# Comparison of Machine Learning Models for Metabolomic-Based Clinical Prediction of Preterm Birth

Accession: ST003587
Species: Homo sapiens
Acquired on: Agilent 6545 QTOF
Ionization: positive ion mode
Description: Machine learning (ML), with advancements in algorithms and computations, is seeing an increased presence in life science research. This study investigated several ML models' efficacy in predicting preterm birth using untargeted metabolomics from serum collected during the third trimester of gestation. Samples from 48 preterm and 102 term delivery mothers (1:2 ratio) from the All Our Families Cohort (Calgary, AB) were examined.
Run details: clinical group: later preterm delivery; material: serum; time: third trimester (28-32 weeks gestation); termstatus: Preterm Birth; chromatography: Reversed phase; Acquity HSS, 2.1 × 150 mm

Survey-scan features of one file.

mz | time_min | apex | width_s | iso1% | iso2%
555.275 | 2.95 | 9.2e2 | 4 | - | -
212.149 | 2.95 | 7.0e2 | 5 | - | -
219.053 | 2.96 | 2.1e3 | 4 | - | -
116.070 | 2.96 | 1.0e3 | 7 | - | -
117.540 | 2.96 | 7.6e2 | 4 | - | -
172.133 | 2.96 | 5.9e2 | 4 | - | -
107.541 | 2.96 | 6.4e2 | 5 | - | -
233.077 | 2.97 | 1.1e3 | 4 | - | -
296.064 | 2.97 | 8.5e2 | 5 | - | -
188.031 | 2.97 | 7.0e2 | 6 | - | -
156.102 | 2.97 | 6.7e2 | 4 | - | -
181.047 | 2.98 | 2.1e3 | 7 | - | -
196.126 | 2.98 | 1.5e3 | 5 | - | -
138.053 | 2.98 | 1.7e3 | 7 | - | -
220.115 | 2.98 | 1.1e3 | 5 | - | -
242.100 | 2.99 | 1.4e3 | 7 | - | -
180.063 | 2.99 | 2.1e3 | 11 | - | -
273.093 | 3.00 | 1.2e3 | 7 | - | -
228.120 | 3.00 | 9.4e2 | 5 | - | -
195.063 | 3.01 | 1.2e3 | 10 | - | -
121.520 | 3.01 | 1.0e3 | 4 | - | -
178.122 | 3.01 | 6.6e2 | 20 | - | -
245.099 | 3.02 | 3.5e3 | 6 | 14 | -
231.084 | 3.02 | 2.4e3 | 5 | - | -
207.024 | 3.02 | 9.3e2 | 4 | - | -
437.311 | 3.02 | 7.3e2 | 4 | - | -
101.007 | 3.02 | 6.3e2 | 4 | - | -
249.159 | 3.03 | 1.9e3 | 6 | 19 | -
147.031 | 3.03 | 1.6e3 | 44 | - | -
249.064 | 3.03 | 8.0e2 | 4 | - | -
111.044 | 3.03 | 6.1e2 | 5 | - | -
211.144 | 3.04 | 1.3e3 | 5 | - | -
277.081 | 3.04 | 8.2e2 | 4 | - | -
515.208 | 3.04 | 7.8e2 | 3 | - | -
289.125 | 3.04 | 9.0e2 | 6 | - | -
214.143 | 3.04 | 8.5e2 | 5 | - | -
339.190 | 3.04 | 5.9e2 | 4 | - | -
173.078 | 3.05 | 2.1e3 | 5 | - | -
203.088 | 3.05 | 9.7e2 | 10 | - | -
537.190 | 3.05 | 6.4e2 | 4 | - | -
232.153 | 3.05 | 4.5e3 | 5 | 11 | -
231.120 | 3.05 | 2.0e3 | 4 | - | -
238.106 | 3.06 | 4.1e3 | 4 | - | -
291.131 | 3.06 | 6.5e2 | 7 | - | -
110.060 | 3.06 | 6.2e2 | 6 | - | -
167.067 | 3.06 | 1.9e3 | 6 | - | -
192.063 | 3.06 | 9.7e2 | 5 | - | -
248.148 | 3.06 | 8.7e2 | 4 | - | -
168.064 | 3.07 | 4.1e3 | 5 | - | -
170.081 | 3.07 | 1.5e3 | 6 | - | -
254.099 | 3.07 | 7.7e2 | 5 | - | -
95.086 | 3.07 | 6.8e2 | 3 | - | -
110.012 | 3.08 | 1.6e3 | 4 | - | -
257.149 | 3.08 | 1.6e3 | 5 | - | -
176.073 | 3.08 | 1.6e3 | 5 | - | -
339.027 | 3.08 | 7.7e2 | 3 | - | -
268.115 | 3.08 | 3.7e3 | 4 | 16 | -
151.040 | 3.08 | 2.9e3 | 4 | 17 | -
130.527 | 3.08 | 2.9e3 | 4 | - | -
257.099 | 3.08 | 2.7e3 | 5 | - | -
190.047 | 3.08 | 2.1e3 | 4 | - | -
156.037 | 3.08 | 1.3e3 | 3 | - | -
265.024 | 3.08 | 1.1e3 | 4 | - | -
170.118 | 3.08 | 1.0e3 | 3 | - | -
227.052 | 3.08 | 7.9e2 | 4 | - | -
288.030 | 3.08 | 7.0e2 | 3 | - | -
293.147 | 3.08 | 6.3e2 | 4 | - | -
159.026 | 3.08 | 6.3e2 | 2 | - | -
193.044 | 3.08 | 6.1e2 | 7 | - | -
140.068 | 3.09 | 4.3e3 | 6 | - | -
271.040 | 3.09 | 3.4e3 | 2 | - | -
215.089 | 3.09 | 1.9e3 | 5 | - | -
279.131 | 3.09 | 1.6e3 | 5 | - | -
184.094 | 3.09 | 1.3e3 | 6 | - | -
337.172 | 3.09 | 8.5e2 | 4 | - | -
107.966 | 3.09 | 7.1e2 | 6 | - | -
225.035 | 3.09 | 5.7e2 | 2 | - | -
319.161 | 3.09 | 2.4e3 | 18 | 21 | -
239.088 | 3.09 | 2.2e3 | 4 | - | -
276.143 | 3.09 | 7.6e2 | 4 | - | -
247.128 | 3.09 | 7.0e2 | 4 | - | -
163.034 | 3.09 | 6.2e2 | 9 | - | -
230.039 | 3.09 | 6.0e2 | 3 | - | -
235.079 | 3.09 | 5.9e2 | 6 | - | -
201.073 | 3.10 | 3.0e3 | 7 | - | -
165.052 | 3.10 | 7.2e2 | 10 | - | -
169.097 | 3.11 | 2.3e3 | 4 | - | -
144.102 | 3.11 | 8.7e2 | 5 | - | -
142.086 | 3.11 | 6.6e2 | 7 | - | -
186.956 | 3.11 | 6.4e2 | 76 | - | -
225.109 | 3.11 | 8.2e2 | 7 | - | -
194.078 | 3.12 | 1.9e3 | 5 | - | -
201.109 | 3.12 | 1.6e3 | 4 | - | -
231.169 | 3.12 | 7.0e2 | 4 | - | -
172.133 | 3.15 | 4.5e3 | 4 | 10 | -
236.044 | 3.15 | 6.6e2 | 5 | - | -
224.127 | 3.15 | 2.2e3 | 4 | - | -
199.058 | 3.15 | 2.0e3 | 5 | - | -
87.028 | 3.15 | 1.3e3 | 5 | - | -
251.054 | 3.15 | 9.0e2 | 3 | - | -
200.128 | 3.15 | 6.2e2 | 4 | - | -
107.541 | 3.16 | 1.6e3 | 5 | - | -
319.135 | 3.16 | 1.0e3 | 6 | - | -
124.076 | 3.16 | 7.8e2 | 5 | - | -
133.051 | 3.16 | 7.2e2 | 4 | - | -
205.045 | 3.16 | 6.5e2 | 5 | - | -
224.090 | 3.16 | 1.2e3 | 10 | - | -
204.159 | 3.17 | 1.7e3 | 3 | - | -
225.122 | 3.17 | 1.4e3 | 3 | - | -
97.065 | 3.17 | 6.5e2 | 5 | - | -
242.100 | 3.17 | 1.1e3 | 7 | - | -
210.074 | 3.17 | 7.2e2 | 7 | - | -
471.229 | 3.17 | 6.3e2 | 4 | - | -
300.133 | 3.18 | 8.3e2 | 3 | - | -
249.120 | 3.18 | 6.7e2 | 5 | - | -
257.131 | 3.19 | 1.8e3 | 4 | - | -
149.057 | 3.19 | 7.4e2 | 4 | - | -
207.024 | 3.19 | 1.4e3 | 5 | - | -
337.129 | 3.19 | 1.3e3 | 5 | - | -
156.102 | 3.19 | 6.5e2 | 4 | - | -
235.054 | 3.19 | 5.8e2 | 4 | - | -
287.109 | 3.20 | 1.4e3 | 5 | - | -
168.100 | 3.20 | 1.0e3 | 5 | - | -
277.123 | 3.20 | 5.7e2 | 12 | - | -
100.112 | 3.20 | 5.7e2 | 6 | - | -
193.084 | 3.20 | 2.5e3 | 3 | - | -
183.099 | 3.20 | 6.2e2 | 6 | - | -
247.115 | 3.21 | 1.6e3 | 4 | - | -
146.118 | 3.21 | 1.0e3 | 4 | - | -
255.133 | 3.21 | 6.6e2 | 6 | - | -
126.055 | 3.21 | 6.7e2 | 5 | - | -
231.083 | 3.22 | 3.4e3 | 5 | - | -
221.089 | 3.22 | 1.7e3 | 6 | - | -
185.128 | 3.22 | 9.1e2 | 3 | - | -
209.126 | 3.22 | 6.7e2 | 4 | - | -
247.126 | 3.23 | 2.3e3 | 3 | - | -
189.074 | 3.23 | 6.1e2 | 8 | - | -
165.052 | 3.24 | 1.3e3 | 4 | - | -
269.149 | 3.24 | 9.4e2 | 5 | - | -
111.525 | 3.24 | 6.4e2 | 4 | - | -
143.070 | 3.25 | 2.4e3 | 4 | - | -
190.143 | 3.25 | 9.9e2 | 4 | - | -
115.075 | 3.25 | 7.0e2 | 5 | - | -
214.143 | 3.25 | 3.6e3 | 3 | 13 | -
159.064 | 3.25 | 6.7e2 | 3 | - | -
200.035 | 3.26 | 5.7e2 | 6 | - | -
165.112 | 3.26 | 2.5e3 | 3 | - | -
175.034 | 3.26 | 1.6e3 | 6 | - | -
286.122 | 3.26 | 1.3e3 | 4 | - | -
153.052 | 3.26 | 1.2e3 | 5 | - | -
276.143 | 3.27 | 4.4e3 | 4 | 13 | -
249.064 | 3.27 | 1.4e3 | 3 | - | -
102.033 | 3.27 | 1.3e3 | 3 | - | -
283.164 | 3.27 | 9.3e2 | 10 | - | -
510.629 | 3.27 | 8.0e2 | 4 | - | -
180.063 | 3.27 | 7.9e2 | 7 | - | -
113.060 | 3.27 | 7.1e2 | 4 | - | -
113.541 | 3.27 | 6.2e2 | 4 | - | -
966.339 | 3.27 | 4.6e3 | 3 | 33 | 9
944.356 | 3.27 | 4.0e3 | 3 | 34 | 8
472.682 | 3.27 | 3.4e3 | 4 | 49 | -
105.526 | 3.27 | 1.0e3 | 4 | - | -
335.156 | 3.27 | 9.1e2 | 4 | - | -
499.641 | 3.27 | 8.5e2 | 3 | 39 | -
164.068 | 3.27 | 7.1e2 | 6 | - | -
502.645 | 3.27 | 6.8e2 | 4 | 58 | -
404.214 | 3.28 | 4.5e3 | 4 | 17 | -
492.656 | 3.29 | 8.9e2 | 4 | - | -
238.105 | 3.30 | 1.2e3 | 7 | - | -
111.080 | 3.30 | 1.0e3 | 12 | - | -
256.115 | 3.30 | 7.4e2 | 6 | - | -
244.128 | 3.30 | 6.9e2 | 3 | - | -
255.083 | 3.30 | 1.6e3 | 9 | - | -
331.142 | 3.31 | 4.1e3 | 3 | 12 | -
258.169 | 3.31 | 2.4e3 | 3 | - | -
273.130 | 3.31 | 1.7e3 | 7 | - | -
194.079 | 3.31 | 1.6e3 | 5 | - | -
309.180 | 3.31 | 1.4e3 | 7 | 23 | -
212.095 | 3.31 | 9.0e2 | 23 | - | -
250.105 | 3.31 | 8.2e2 | 4 | - | -
253.154 | 3.31 | 7.0e2 | 5 | - | -
270.092 | 3.31 | 6.5e2 | 4 | - | -
191.092 | 3.31 | 1.8e3 | 3 | - | -
353.124 | 3.31 | 1.2e3 | 4 | - | -
222.112 | 3.32 | 1.1e3 | 8 | - | -
385.189 | 3.32 | 3.8e3 | 6 | 17 | -
193.098 | 3.32 | 8.7e2 | 8 | - | -
195.074 | 3.33 | 1.8e3 | 4 | - | -
582.298 | 3.33 | 2.7e3 | 4 | 30 | -
199.058 | 3.34 | 3.0e3 | 4 | - | -
254.101 | 3.34 | 9.8e2 | 5 | - | -
220.058 | 3.34 | 7.7e2 | 4 | - | -
323.156 | 3.35 | 3.5e3 | 8 | 16 | -
171.063 | 3.35 | 1.1e3 | 6 | - | -
152.070 | 3.35 | 6.0e2 | 4 | - | -
542.293 | 3.35 | 3.8e3 | 3 | 27 | -
115.075 | 3.35 | 1.3e3 | 4 | - | -
277.116 | 3.35 | 9.0e2 | 7 | - | -
378.199 | 3.35 | 8.6e2 | 3 | - | -
363.131 | 3.36 | 3.2e3 | 3 | 15 | -
